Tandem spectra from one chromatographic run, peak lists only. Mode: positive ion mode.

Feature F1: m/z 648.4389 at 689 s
Mass, rel_int (%)
648.439, 100
632.427, 3
632.095, 3
563.383, 3
409.266, 3
380.249, 2
365.107, 4
338.104, 3
337.106, 24

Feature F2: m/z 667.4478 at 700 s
Mass, rel_int (%)
667.445, 100
365.109, 7
203.057, 5
99.078, 5

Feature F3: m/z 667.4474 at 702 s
Mass, rel_int (%)
667.446, 100
481.309, 4
423.260, 4
365.111, 6

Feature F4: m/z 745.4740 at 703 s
Mass, rel_int (%)
745.475, 100
743.459, 13
624.512, 6
623.513, 10
623.458, 4
622.495, 4
621.490, 21
619.472, 28
602.518, 6
601.518, 9
601.476, 4
599.506, 12
489.235, 10
467.253, 14
465.238, 8
443.258, 5
365.111, 5
302.221, 5
301.214, 6
265.248, 4
148.998, 42

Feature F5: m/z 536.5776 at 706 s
Mass, rel_int (%)
536.577, 100
426.798, 4
381.802, 5
366.112, 5
365.103, 3
354.814, 3
337.813, 2
336.804, 2
318.792, 3
299.303, 2
284.293, 6
282.281, 6
203.053, 8

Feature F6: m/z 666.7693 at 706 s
Mass, rel_int (%)
666.770, 100
651.766, 7
651.436, 8
481.303, 4
475.288, 5
467.804, 4
365.104, 6

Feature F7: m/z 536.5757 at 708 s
Mass, rel_int (%)
536.577, 100
533.371, 3
426.799, 5
381.797, 3
366.112, 4
365.107, 3
336.804, 4
318.787, 3
284.295, 7
282.280, 5
203.053, 7

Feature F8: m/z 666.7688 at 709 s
Mass, rel_int (%)
666.770, 100
664.469, 11
652.426, 8
651.762, 6
608.398, 8
607.392, 11
552.332, 17
551.331, 18
525.851, 6
496.270, 9
495.269, 26
439.215, 10
389.250, 7
365.107, 10

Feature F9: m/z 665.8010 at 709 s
Mass, rel_int (%)
663.445, 21
651.753, 23
651.415, 13
609.390, 14
608.396, 28
607.391, 49
607.340, 14
552.331, 46
551.332, 100
496.272, 44
495.265, 64
439.209, 35
365.108, 21

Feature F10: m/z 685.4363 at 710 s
Mass, rel_int (%)
685.437, 100
685.234, 1

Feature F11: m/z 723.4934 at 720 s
Mass, rel_int (%)
723.494, 65
721.474, 12
686.441, 7
685.435, 13
615.491, 5
599.496, 5
598.491, 18
597.483, 54
576.510, 8
575.500, 26
467.258, 8
443.260, 7
365.108, 9
167.010, 8
150.006, 5
148.998, 100
109.103, 5

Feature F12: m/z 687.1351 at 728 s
Mass, rel_int (%)
687.132, 100
685.437, 37
409.263, 4
365.107, 4

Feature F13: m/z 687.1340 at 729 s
Mass, rel_int (%)
687.134, 100
685.435, 24
438.285, 6
409.776, 4

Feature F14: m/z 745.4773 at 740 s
Mass, rel_int (%)
745.475, 100
743.459, 9
742.448, 4
623.505, 4
622.484, 4
621.485, 8
619.458, 5
601.513, 7
599.498, 5
489.238, 7
467.252, 7
465.236, 5
443.248, 5
325.209, 5
301.211, 4
170.982, 5
148.998, 22

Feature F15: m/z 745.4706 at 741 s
Mass, rel_int (%)
745.476, 100
743.456, 12
623.497, 6
621.486, 6
620.466, 4
599.508, 5
489.235, 11
467.252, 5
465.234, 8
301.213, 6
170.980, 4
148.998, 23

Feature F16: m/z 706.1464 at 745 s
Mass, rel_int (%)
706.146, 100
525.343, 5
467.311, 6
365.108, 13

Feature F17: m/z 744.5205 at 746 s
Mass, rel_int (%)
744.517, 100
621.486, 10
489.226, 13
467.253, 12
465.233, 6
325.216, 14
301.210, 8
148.999, 29

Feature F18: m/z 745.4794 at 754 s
Mass, rel_int (%)
745.475, 100
743.461, 11
623.516, 5
621.489, 16
620.468, 5
601.528, 7
599.519, 5
489.243, 6
468.256, 6
467.256, 14
465.237, 7
301.214, 7
148.997, 14

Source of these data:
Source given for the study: food metagenome
Instrument: maXis
Preparation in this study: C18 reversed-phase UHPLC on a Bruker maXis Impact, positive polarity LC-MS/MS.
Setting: food
Material: strawberry guava
Method: maXis Impact C18 RP-UHPLC positive mode
Study: GFOP CMI workshop test data
Tags: CMI workshop
